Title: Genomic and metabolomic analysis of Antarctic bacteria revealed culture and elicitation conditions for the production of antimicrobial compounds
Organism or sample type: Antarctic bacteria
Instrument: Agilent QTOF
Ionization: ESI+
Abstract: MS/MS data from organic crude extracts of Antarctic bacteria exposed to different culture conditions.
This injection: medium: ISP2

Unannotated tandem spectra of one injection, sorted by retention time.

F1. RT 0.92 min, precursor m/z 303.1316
61.0294 / 9
81.0454 / 5
89.0367 / 5
91.0522 / 6
108.0403 / 6
115.0529 / 100
116.0555 / 20
121.0504 / 5
128.0584 / 5
140.0501 / 20
141.0539 / 9
142.0683 / 6
143.0703 / 5
155.0701 / 9
167.0651 / 17
169.0780 / 6
179.0648 / 6
181.0725 / 6
193.0730 / 10
195.0890 / 14
205.0752 / 14
206.0828 / 12

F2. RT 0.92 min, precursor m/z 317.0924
70.0629 / 64
72.9830 / 30
78.0423 / 56
80.0469 / 45
82.0642 / 58
94.0140 / 28
103.0374 / 40
107.0444 / 35
114.0456 / 29
115.0520 / 38
140.0471 / 68
152.0439 / 32
153.0528 / 29
154.0595 / 41
161.0416 / 38
162.0337 / 30
167.0577 / 100
168.0607 / 47
169.0791 / 33
181.0702 / 82
182.0778 / 40
219.0899 / 51

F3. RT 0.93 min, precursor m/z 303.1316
53.0269 / 6
54.0198 / 8
56.9280 / 18
61.0126 / 6
65.0240 / 7
115.0271 / 100
116.0275 / 11
128.0174 / 12
130.0305 / 6
140.0157 / 38
141.0299 / 6
154.0271 / 20
155.0340 / 8
167.0236 / 17
168.0336 / 7
169.0335 / 8
182.0367 / 9
192.0195 / 7
195.0464 / 19
205.0232 / 15
206.0367 / 11
207.0481 / 8

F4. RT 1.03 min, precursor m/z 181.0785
51.0164 / 100
52.0217 / 9
53.0187 / 4
63.0149 / 18
64.0209 / 9
65.0318 / 7
70.0558 / 4
74.0066 / 21
75.0135 / 49
76.0060 / 8
76.0192 / 17
77.0286 / 41
86.0025 / 5
95.0481 / 8
99.0069 / 6
101.0217 / 19
102.0247 / 6
113.0258 / 8
124.0183 / 4
126.0290 / 10
127.0327 / 10
140.0298 / 13

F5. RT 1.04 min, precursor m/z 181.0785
50.0095 / 17
51.0159 / 100
57.9793 / 9
63.0172 / 13
68.0421 / 5
70.0562 / 12
74.0038 / 29
75.0137 / 49
76.0220 / 11
77.0294 / 42
87.0100 / 4
88.0178 / 7
89.0281 / 13
98.0047 / 8
99.0015 / 5
101.0241 / 6
102.0310 / 9
110.0423 / 4
113.0224 / 5
125.0258 / 6
127.0399 / 10
128.0443 / 4

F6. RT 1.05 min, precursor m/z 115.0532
50.0093 / 13
51.0159 / 6
57.9271 / 11
58.0586 / 26
59.9940 / 10
61.0002 / 70
62.0073 / 100
63.0147 / 69
72.9985 / 4
74.0053 / 37
75.0084 / 16
84.9995 / 10
86.0036 / 16
87.0142 / 6
89.0243 / 7

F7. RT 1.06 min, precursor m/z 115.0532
50.0075 / 15
51.0178 / 2
58.0593 / 27
61.0004 / 59
62.0071 / 100
63.0145 / 29
64.0175 / 7
73.0044 / 3
74.0054 / 30
84.9967 / 9
98.0048 / 13

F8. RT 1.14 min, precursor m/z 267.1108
53.0286 / 7
63.0105 / 10
77.0237 / 13
85.9977 / 7
91.0393 / 7
94.0486 / 11
113.0170 / 32
114.0215 / 14
115.0331 / 53
138.0223 / 8
140.0242 / 100
141.0303 / 20
151.0237 / 13
154.0383 / 20
166.0212 / 10
167.0314 / 15
168.0337 / 17
177.0231 / 10
193.0283 / 12
205.0401 / 13
206.0515 / 7
218.0396 / 9

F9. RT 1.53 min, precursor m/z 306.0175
51.0195 / 20
55.0455 / 27
64.0234 / 22
80.0382 / 20
92.0390 / 32
126.0299 / 20
129.0401 / 27
131.0505 / 23
133.0617 / 20
140.0334 / 19
148.0642 / 24
151.0319 / 47
167.0359 / 51
180.0465 / 32
189.0487 / 49
191.0575 / 23
200.0363 / 23
216.0557 / 100
217.0619 / 72
218.0742 / 19
219.0537 / 39
292.0655 / 25

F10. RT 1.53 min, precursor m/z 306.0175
77.0307 / 12
80.0406 / 11
89.0298 / 12
94.0543 / 51
95.0577 / 8
96.9992 / 9
122.0451 / 34
123.0522 / 19
167.0493 / 8
177.0353 / 25
178.0421 / 20
179.0353 / 12
189.0462 / 30
190.0435 / 13
200.0336 / 10
203.0399 / 9
205.0490 / 26
206.0603 / 17
216.0560 / 100
217.0636 / 47
218.0682 / 8
232.0238 / 8

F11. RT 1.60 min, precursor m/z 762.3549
121.0731 / 48
132.0753 / 51
148.0679 / 48
152.0676 / 60
163.0837 / 54
168.0769 / 55
191.9531 / 47
192.0603 / 51
205.0902 / 52
231.0229 / 48
233.0275 / 75
235.0504 / 54
264.0244 / 58
268.0724 / 52
278.1387 / 49
289.1069 / 49
305.0498 / 95
305.2188 / 56
333.2152 / 64
387.1368 / 76
403.1230 / 47
405.1408 / 100

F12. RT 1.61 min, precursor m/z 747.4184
84.0793 / 100
122.0539 / 41
165.0956 / 57
207.0658 / 44
250.0836 / 37
323.1750 / 41
335.2000 / 43
352.1381 / 39
365.2210 / 37
405.1873 / 88
406.1873 / 49
420.1981 / 70
420.2198 / 55
423.2087 / 50
447.2292 / 38
466.2829 / 73
505.2789 / 51
549.2881 / 47
576.3078 / 52
588.2914 / 55
605.2979 / 55
729.3992 / 40

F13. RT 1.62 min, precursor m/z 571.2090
70.0632 / 100
87.0392 / 24
91.0522 / 48
93.0744 / 22
100.0471 / 23
105.0715 / 33
119.0649 / 32
133.9860 / 22
135.0940 / 21
137.0576 / 25
146.0625 / 40
159.0419 / 22
162.0342 / 21
167.1174 / 28
170.1373 / 21
199.0605 / 26
211.1025 / 27
214.1319 / 25
224.1065 / 23
227.0896 / 25
248.1032 / 24
290.0988 / 23

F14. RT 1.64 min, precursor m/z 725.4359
84.0791 / 100
167.0699 / 34
184.0869 / 72
185.0852 / 60
219.9968 / 43
250.0736 / 37
284.1778 / 67
301.1995 / 48
310.1747 / 38
324.1078 / 33
335.0737 / 36
337.2030 / 54
339.2182 / 75
355.2102 / 34
365.1940 / 57
381.2151 / 67
383.2005 / 37
383.2199 / 59
448.2662 / 96
464.2199 / 41
465.2994 / 37
466.2830 / 87

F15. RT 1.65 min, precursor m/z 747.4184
84.0778 / 38
138.9926 / 36
181.1783 / 33
184.0971 / 39
208.0331 / 38
265.0773 / 27
268.0698 / 33
269.1081 / 28
274.0647 / 32
350.1742 / 27
405.1858 / 45
420.1996 / 100
443.1725 / 30
467.2890 / 31
523.2961 / 34
549.2820 / 29
550.2833 / 38
587.2870 / 52
605.2973 / 46
658.0817 / 26
701.3970 / 29
747.4108 / 49

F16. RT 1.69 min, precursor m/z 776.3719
122.0570 / 47
136.0678 / 36
150.9411 / 33
157.0707 / 30
193.9484 / 34
204.0063 / 34
205.0060 / 34
205.0884 / 36
211.0485 / 35
219.0277 / 35
233.0342 / 52
262.0274 / 31
264.0295 / 100
303.0504 / 36
304.0664 / 30
305.0484 / 36
315.0576 / 31
317.0492 / 38
319.1104 / 31
347.2260 / 57
376.1211 / 33
402.1586 / 33

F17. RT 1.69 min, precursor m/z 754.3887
69.0678 / 51
84.0795 / 73
141.9946 / 33
154.9839 / 36
154.9996 / 42
155.0259 / 30
168.0091 / 30
169.0161 / 51
180.0101 / 37
181.0184 / 30
182.0255 / 100
183.0301 / 34
194.0269 / 34
195.0276 / 48
196.0396 / 36
197.0393 / 48
199.0473 / 36
209.0346 / 64
227.0409 / 32
237.0300 / 31
239.0454 / 61
253.0608 / 32

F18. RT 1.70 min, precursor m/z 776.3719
121.0718 / 62
203.0766 / 79
217.0871 / 65
232.1088 / 49
233.0388 / 74
235.0520 / 57
243.0234 / 49
249.1184 / 68
262.0168 / 59
277.0169 / 65
289.0990 / 49
303.0390 / 55
305.0584 / 100
306.0554 / 78
316.0619 / 59
317.0506 / 67
320.0622 / 53
334.1521 / 51
334.2120 / 65
347.2233 / 51
388.1320 / 54
401.1450 / 52

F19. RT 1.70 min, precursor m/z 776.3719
92.0444 / 42
108.0387 / 49
163.0827 / 66
195.9610 / 57
219.0076 / 61
221.0278 / 56
222.0058 / 47
233.0304 / 72
235.0457 / 69
248.0121 / 61
249.0263 / 54
249.1178 / 77
261.1142 / 55
261.1278 / 51
261.2071 / 40
264.0202 / 51
278.1500 / 49
288.0928 / 48
303.0369 / 74
334.0448 / 57
347.2258 / 100
417.1432 / 53

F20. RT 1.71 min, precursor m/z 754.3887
84.0805 / 98
86.0952 / 54
127.9767 / 53
140.0103 / 44
140.9912 / 44
141.9909 / 47
153.0097 / 44
154.9991 / 71
169.0144 / 100
182.0204 / 58
183.0272 / 68
186.0149 / 41
194.0197 / 48
196.0385 / 53
197.0412 / 44
199.0461 / 50
209.0356 / 54
210.0466 / 43
212.0635 / 39
239.0455 / 84
254.0679 / 43
297.1544 / 39

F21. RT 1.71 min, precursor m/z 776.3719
150.0887 / 55
168.0709 / 41
189.9816 / 65
204.0829 / 40
236.0169 / 33
247.0122 / 39
247.1465 / 38
247.9974 / 51
249.0201 / 100
251.9864 / 37
261.0298 / 45
265.1133 / 33
276.0492 / 46
278.1450 / 37
289.1041 / 32
303.0352 / 58
305.0489 / 39
307.0744 / 37
318.0514 / 34
320.1793 / 35
330.0647 / 32
359.1293 / 33

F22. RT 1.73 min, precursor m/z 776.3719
164.0987 / 51
203.0754 / 89
204.0068 / 100
221.0071 / 79
221.0278 / 57
231.0151 / 64
233.0199 / 54
236.1290 / 68
276.0497 / 62
278.0906 / 55
284.9841 / 59
287.0812 / 75
288.0477 / 72
305.0547 / 86
307.0270 / 68
317.0555 / 62
319.1404 / 59
330.0811 / 58
347.2296 / 61
349.2134 / 51
425.0962 / 54
435.1440 / 67

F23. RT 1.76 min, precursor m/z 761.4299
57.0674 / 36
67.0505 / 46
84.0779 / 38
138.0268 / 47
165.1030 / 36
206.9831 / 34
277.0608 / 37
302.0489 / 37
321.1449 / 37
337.1972 / 33
397.2168 / 31
401.1957 / 35
419.2110 / 69
422.2271 / 32
434.2100 / 56
434.2359 / 35
437.2104 / 100
480.2965 / 41
507.3048 / 32
570.3219 / 35
620.3145 / 44
761.4365 / 81

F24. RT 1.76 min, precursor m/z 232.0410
51.0216 / 40
54.0452 / 11
58.9941 / 14
66.0407 / 10
74.0144 / 11
75.0234 / 23
76.0290 / 15
77.0375 / 100
89.0379 / 12
91.0522 / 11
102.0452 / 5
105.0302 / 15
115.0522 / 31
116.0546 / 6
117.0549 / 8
121.0104 / 6
133.0259 / 7
145.0070 / 6
158.0158 / 9
163.0478 / 8
190.0529 / 8
205.0719 / 7

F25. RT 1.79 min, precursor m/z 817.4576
84.0778 / 30
120.0796 / 16
196.0439 / 19
207.0640 / 19
209.0024 / 23
224.0108 / 19
254.0823 / 20
265.0797 / 16
349.1755 / 19
382.1288 / 16
394.2331 / 15
401.1617 / 23
475.2283 / 25
491.2472 / 18
493.2444 / 22
504.2693 / 23
536.3231 / 16
574.2608 / 25
657.3406 / 15
675.3439 / 25
676.3461 / 18
817.4537 / 100

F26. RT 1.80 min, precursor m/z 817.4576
55.0528 / 22
84.0782 / 23
123.0853 / 31
146.0623 / 20
177.1330 / 21
235.0568 / 21
262.1389 / 21
263.0838 / 31
276.0723 / 22
325.1038 / 22
351.1671 / 19
367.1601 / 24
407.1719 / 24
450.1720 / 22
457.2177 / 21
475.2310 / 50
475.2503 / 43
490.2459 / 21
581.2194 / 21
645.3237 / 28
675.3359 / 38
817.4516 / 100

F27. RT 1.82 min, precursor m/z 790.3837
94.0264 / 88
114.0865 / 65
136.0713 / 100
137.0759 / 81
166.9351 / 78
174.0497 / 65
203.0783 / 85
205.0885 / 68
207.1090 / 72
215.0441 / 64
219.1019 / 96
221.1251 / 75
233.0308 / 72
248.1380 / 89
275.0482 / 73
276.0485 / 65
303.0310 / 65
361.0408 / 71
369.0979 / 72
412.1796 / 76
413.1385 / 85
431.1620 / 76

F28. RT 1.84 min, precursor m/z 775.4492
84.0804 / 56
194.1291 / 22
238.0816 / 23
265.0709 / 46
365.2002 / 33
378.1978 / 33
408.1735 / 26
433.2150 / 54
435.1784 / 26
448.2274 / 50
449.2305 / 37
458.2601 / 25
462.1801 / 26
503.3015 / 28
505.3063 / 37
577.3098 / 30
578.3044 / 36
603.3153 / 32
615.3145 / 29
633.3520 / 36
634.3488 / 40
775.4467 / 100

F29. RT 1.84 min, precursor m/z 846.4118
178.9399 / 55
203.0769 / 43
221.0303 / 55
234.0878 / 41
235.0458 / 61
249.1217 / 36
276.0442 / 40
277.0243 / 39
287.0933 / 41
289.1063 / 39
303.0361 / 94
313.0112 / 41
316.0371 / 48
317.0482 / 48
321.0546 / 100
322.0526 / 38
333.0589 / 36
362.1112 / 37
375.1098 / 40
377.2109 / 37
388.1231 / 50
415.2559 / 39

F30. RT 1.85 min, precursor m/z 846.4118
135.0840 / 44
163.9500 / 44
175.1142 / 49
206.0741 / 53
219.0166 / 44
235.0458 / 50
261.0276 / 46
277.0237 / 51
277.0531 / 60
279.0335 / 72
289.1189 / 45
303.0359 / 79
305.0504 / 59
306.1505 / 51
321.0509 / 100
331.0239 / 45
346.0758 / 50
361.0396 / 47
365.2106 / 70
416.1191 / 55
417.2729 / 47
551.2631 / 44

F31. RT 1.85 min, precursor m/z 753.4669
55.0494 / 26
84.0706 / 70
185.0647 / 33
238.0772 / 19
266.0704 / 28
308.1204 / 21
324.0765 / 22
325.1250 / 19
337.1655 / 20
365.1911 / 40
367.1407 / 19
367.2092 / 72
393.1850 / 24
407.1254 / 21
411.1924 / 21
449.2284 / 18
476.2487 / 42
494.2574 / 100
495.2763 / 21
511.2720 / 30
565.2769 / 19
575.2797 / 21

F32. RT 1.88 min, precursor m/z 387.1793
51.0178 / 8
66.0387 / 3
77.0298 / 39
78.0310 / 5
79.0446 / 50
80.0441 / 3
90.0348 / 2
91.0439 / 7
102.0309 / 2
103.0425 / 17
104.0460 / 2
105.0576 / 100
106.0607 / 13

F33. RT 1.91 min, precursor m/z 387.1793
51.0149 / 4
65.0306 / 3
77.0289 / 39
78.0356 / 3
79.0445 / 47
91.0424 / 9
103.0406 / 28
104.0430 / 3
105.0571 / 100
106.0617 / 7

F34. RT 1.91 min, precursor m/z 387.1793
51.0157 / 3
77.0299 / 33
79.0452 / 38
80.0489 / 3
91.0447 / 10
93.0593 / 3
103.0429 / 16
105.0577 / 100
106.0594 / 7

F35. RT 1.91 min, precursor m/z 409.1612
55.0319 / 18
57.0249 / 100
59.0406 / 45
72.0730 / 11
107.0754 / 7
108.0597 / 6
116.0426 / 9
117.0592 / 9
132.0252 / 17
140.0258 / 27
143.0684 / 10
145.0618 / 14
153.0476 / 13
165.0498 / 9
167.0368 / 7
169.9584 / 6
172.0700 / 11
205.8983 / 9
261.1400 / 11
362.3352 / 5

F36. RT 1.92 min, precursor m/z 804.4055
95.0211 / 47
96.0651 / 39
120.0268 / 39
193.9247 / 47
203.9833 / 52
205.0698 / 51
230.9943 / 59
233.0054 / 100
235.0199 / 66
249.0857 / 82
260.9897 / 46
288.1307 / 48
292.1247 / 58
302.0152 / 49
303.0026 / 41
305.0159 / 38
307.0233 / 54
317.0146 / 44
321.1174 / 67
335.1309 / 38
445.1144 / 57
447.1409 / 55

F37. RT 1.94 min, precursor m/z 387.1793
53.0322 / 3
65.0314 / 3
69.0247 / 2
77.0299 / 55
79.0451 / 37
80.0478 / 6
91.0440 / 11
93.0570 / 6
103.0426 / 20
104.0470 / 4
105.0583 / 100
106.0601 / 8
128.0464 / 3

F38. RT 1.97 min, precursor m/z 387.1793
51.0178 / 5
53.0347 / 3
77.0301 / 43
78.0328 / 3
79.0450 / 25
91.0423 / 7
103.0431 / 23
104.0506 / 3
105.0590 / 100
106.0608 / 5

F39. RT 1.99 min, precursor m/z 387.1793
51.0309 / 3
65.0485 / 4
77.0512 / 37
78.0559 / 5
79.0666 / 35
80.0700 / 3
91.0688 / 6
103.0706 / 17
105.0877 / 100
106.0915 / 5

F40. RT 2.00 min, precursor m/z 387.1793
51.0298 / 2
77.0516 / 46
78.0563 / 3
79.0676 / 44
80.0707 / 3
91.0702 / 4
103.0712 / 13
104.0752 / 4
105.0882 / 100
106.0906 / 10

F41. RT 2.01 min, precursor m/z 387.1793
51.0302 / 6
77.0521 / 48
78.0543 / 6
79.0682 / 38
91.0684 / 5
93.0838 / 2
103.0716 / 16
105.0886 / 100
106.0914 / 13

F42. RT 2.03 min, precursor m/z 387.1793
51.0165 / 2
65.0310 / 3
77.0296 / 47
78.0335 / 4
79.0457 / 52
80.0490 / 4
91.0417 / 5
92.0466 / 2
103.0422 / 28
105.0581 / 100
106.0597 / 7

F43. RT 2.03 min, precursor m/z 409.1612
57.0637 / 15
69.0600 / 100
111.0363 / 19
137.0940 / 18
149.0586 / 44
152.0316 / 25
167.0550 / 5

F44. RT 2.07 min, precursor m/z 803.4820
84.0701 / 23
203.0496 / 24
207.0383 / 30
220.0386 / 30
225.0553 / 27
265.0411 / 25
277.0310 / 21
367.1445 / 25
445.1319 / 20
460.2084 / 33
461.2021 / 54
462.1972 / 24
476.2048 / 100
479.2176 / 26
549.2270 / 25
549.2720 / 23
605.2740 / 34
643.2747 / 40
644.2867 / 24
661.2889 / 62
662.2802 / 27
757.3841 / 35

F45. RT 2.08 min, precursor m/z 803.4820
125.0502 / 30
165.0765 / 38
177.0785 / 68
263.0638 / 37
350.1370 / 32
364.1382 / 36
375.1134 / 31
429.1162 / 31
433.2184 / 48
447.1259 / 37
461.2151 / 69
462.2019 / 36
476.2128 / 100
476.2417 / 33
477.2230 / 33
631.3097 / 34
643.2883 / 69
644.3041 / 30
645.3018 / 36
661.2936 / 68
757.4034 / 35
785.3913 / 34

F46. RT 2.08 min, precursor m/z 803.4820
59.0416 / 39
69.0622 / 34
84.0707 / 56
165.0799 / 89
178.0801 / 34
262.0569 / 39
265.0443 / 53
308.1158 / 45
350.1231 / 39
365.1718 / 36
392.1258 / 41
447.1374 / 35
461.1981 / 50
476.2047 / 100
479.2077 / 36
532.2079 / 39
549.2360 / 36
615.2962 / 56
643.2777 / 41
644.2964 / 37
661.2960 / 55
661.3261 / 48

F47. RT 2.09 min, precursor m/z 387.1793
51.0168 / 3
65.0309 / 6
77.0295 / 62
78.0314 / 3
79.0455 / 49
91.0423 / 2
99.0324 / 3
103.0416 / 22
104.0464 / 2
105.0583 / 100
106.0604 / 21
245.0768 / 2

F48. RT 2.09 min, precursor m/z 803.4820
84.0708 / 31
208.0864 / 26
220.0076 / 25
247.0280 / 26
305.1542 / 23
339.0682 / 26
401.1222 / 31
432.2252 / 23
433.1128 / 27
461.1921 / 45
461.2174 / 22
462.2058 / 24
476.2113 / 100
477.2178 / 46
479.2131 / 33
588.2643 / 31
588.2964 / 25
605.2764 / 33
631.2825 / 40
643.2895 / 27
661.2939 / 34
785.3688 / 31

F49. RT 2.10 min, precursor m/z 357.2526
54.0274 / 19
55.0475 / 25
57.0616 / 15
65.0309 / 31
67.0336 / 57
68.0402 / 33
79.0452 / 14
81.0465 / 29
82.0561 / 48
95.0493 / 25
107.0340 / 22
109.0635 / 21
130.0504 / 14
142.0504 / 18
143.0523 / 13
148.0206 / 36
174.0321 / 22
185.0812 / 20
215.0568 / 54
229.0718 / 100
230.0758 / 21
243.0869 / 21

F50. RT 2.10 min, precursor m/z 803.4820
84.0696 / 34
165.0798 / 36
165.9606 / 70
182.0559 / 39
207.0448 / 41
221.1083 / 31
245.0502 / 57
308.1250 / 49
319.1715 / 36
375.1257 / 30
379.2080 / 35
432.1560 / 30
445.2124 / 32
461.2059 / 100
462.2081 / 42
476.2191 / 81
479.2299 / 32
532.2176 / 32
574.2268 / 31
615.3049 / 38
643.2913 / 77
661.2974 / 47

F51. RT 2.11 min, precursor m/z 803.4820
112.0959 / 42
192.0805 / 41
235.0328 / 46
250.0716 / 40
302.0416 / 47
351.1176 / 44
365.1716 / 43
377.1891 / 51
379.2133 / 69
395.1735 / 44
407.1338 / 47
459.2288 / 45
461.2027 / 100
462.2120 / 51
476.2192 / 82
487.2195 / 63
587.2566 / 48
643.2867 / 45
659.2937 / 44
661.2778 / 51
661.3066 / 66
785.3903 / 41

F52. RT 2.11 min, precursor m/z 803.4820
59.0423 / 62
84.0714 / 53
177.0818 / 71
213.0584 / 69
219.0944 / 54
223.0799 / 52
228.0470 / 90
247.9913 / 59
363.1424 / 44
365.1706 / 52
392.1310 / 60
395.2527 / 44
407.1322 / 50
416.1314 / 49
432.2293 / 81
461.2026 / 100
476.2242 / 79
477.2205 / 78
574.2139 / 54
587.2524 / 47
631.2795 / 55
757.3923 / 82

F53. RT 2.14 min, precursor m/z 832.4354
203.0755 / 60
221.0118 / 46
233.0372 / 60
234.1146 / 49
235.0527 / 59
235.0999 / 52
247.1068 / 51
249.1197 / 55
261.0259 / 51
264.0210 / 66
275.0475 / 74
276.0529 / 64
278.1396 / 48
289.1152 / 53
303.0310 / 61
303.0470 / 49
305.0504 / 81
388.1163 / 62
403.2803 / 54
429.2138 / 58
473.1998 / 100
475.2149 / 50

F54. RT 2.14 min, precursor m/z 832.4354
70.0400 / 61
163.0129 / 70
175.9234 / 64
177.0226 / 81
191.9258 / 72
202.9970 / 53
205.0113 / 62
221.0326 / 56
221.8854 / 53
275.9479 / 58
276.9076 / 82
277.9520 / 56
288.9961 / 52
302.9085 / 79
304.9263 / 100
305.9302 / 52
307.0538 / 53
334.0665 / 72
376.0540 / 53
429.0392 / 64
474.0039 / 62
475.0197 / 74

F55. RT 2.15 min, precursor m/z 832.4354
84.0776 / 51
106.0598 / 50
139.0896 / 48
193.0923 / 49
203.0748 / 85
205.0884 / 94
207.0078 / 64
217.0973 / 49
219.0181 / 48
221.1220 / 85
233.0338 / 84
235.0459 / 54
249.1191 / 81
264.0237 / 66
275.0421 / 65
277.0311 / 51
303.0403 / 57
305.0510 / 100
317.0546 / 97
361.0434 / 52
473.2022 / 89
475.2206 / 62

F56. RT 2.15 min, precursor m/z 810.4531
86.0972 / 37
115.9774 / 32
127.9780 / 43
153.0139 / 30
167.1086 / 29
169.0144 / 39
181.0168 / 35
182.0245 / 51
183.0272 / 30
194.0233 / 40
196.0365 / 29
197.0386 / 38
199.0479 / 61
209.0366 / 53
212.0550 / 55
213.0719 / 37
227.0518 / 35
239.0463 / 100
256.0816 / 28
282.0558 / 42
351.2170 / 30
366.1378 / 29

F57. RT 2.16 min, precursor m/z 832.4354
134.0554 / 32
150.9413 / 43
205.0967 / 33
209.9855 / 43
219.0175 / 59
219.1040 / 33
233.0357 / 38
277.0170 / 32
278.1490 / 37
291.0290 / 33
292.1660 / 67
303.0366 / 100
305.0514 / 62
315.0339 / 44
315.0570 / 34
317.0537 / 49
334.2162 / 35
403.2922 / 63
414.1132 / 35
430.1511 / 31
445.2056 / 47
609.7692 / 31

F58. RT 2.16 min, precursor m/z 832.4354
136.0715 / 60
150.0840 / 55
178.9570 / 94
194.0910 / 54
203.0807 / 55
219.1067 / 59
221.0298 / 52
223.1052 / 74
245.0294 / 59
247.1005 / 50
249.1171 / 53
275.0372 / 69
305.0501 / 76
317.0316 / 49
334.2125 / 69
350.2123 / 53
403.2905 / 77
457.2043 / 91
473.2010 / 83
474.2024 / 100
475.2031 / 72
589.8930 / 50

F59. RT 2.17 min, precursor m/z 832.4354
71.0829 / 56
163.0836 / 65
164.9827 / 49
190.9980 / 52
209.0042 / 49
219.0183 / 62
221.0799 / 51
233.0305 / 75
249.1151 / 65
250.1132 / 74
264.0254 / 81
277.0195 / 77
277.0373 / 76
289.1049 / 52
303.0349 / 100
305.0516 / 57
306.1687 / 49
315.0340 / 51
422.0658 / 49
457.2036 / 48
473.2069 / 52
475.2119 / 74

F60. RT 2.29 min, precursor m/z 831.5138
84.0800 / 17
112.0383 / 7
185.0850 / 7
209.0873 / 7
225.0730 / 15
233.0794 / 11
279.0901 / 7
319.2033 / 6
352.1360 / 7
368.1835 / 7
418.1900 / 8
489.2857 / 19
504.2860 / 10
507.2920 / 13
508.3028 / 6
567.3057 / 10
660.3840 / 6
671.3886 / 9
689.3979 / 21
690.3997 / 10
785.4946 / 8
831.5043 / 100

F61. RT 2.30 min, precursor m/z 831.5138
59.0431 / 30
122.0446 / 28
170.0541 / 34
184.0665 / 43
190.0790 / 29
208.0436 / 31
213.0885 / 29
265.0384 / 57
285.0826 / 29
373.0894 / 31
374.1132 / 35
407.1335 / 47
417.1129 / 30
418.1368 / 30
460.2463 / 42
489.2268 / 84
489.2545 / 59
504.2346 / 100
507.2370 / 56
659.3121 / 52
660.3288 / 46
689.3265 / 80

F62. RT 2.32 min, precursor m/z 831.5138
84.0812 / 16
165.0991 / 17
193.1258 / 11
203.0793 / 11
225.0733 / 13
263.0339 / 12
265.0706 / 22
365.2099 / 12
379.2084 / 12
460.2965 / 12
462.2592 / 11
467.2997 / 13
489.2828 / 29
504.2905 / 55
567.3016 / 11
589.2970 / 16
589.3793 / 10
607.3871 / 11
659.3826 / 21
689.3972 / 20
785.4885 / 19
831.5056 / 100

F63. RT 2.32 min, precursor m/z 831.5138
84.0803 / 13
165.0952 / 8
194.0354 / 10
207.0654 / 10
225.0820 / 8
260.1265 / 7
388.1613 / 9
447.1659 / 7
449.1683 / 8
489.2833 / 15
490.2939 / 10
504.2962 / 20
549.2905 / 7
575.2755 / 7
659.3856 / 7
660.3917 / 9
671.3858 / 7
672.4176 / 8
689.4020 / 18
690.3893 / 11
813.4929 / 8
831.5077 / 100
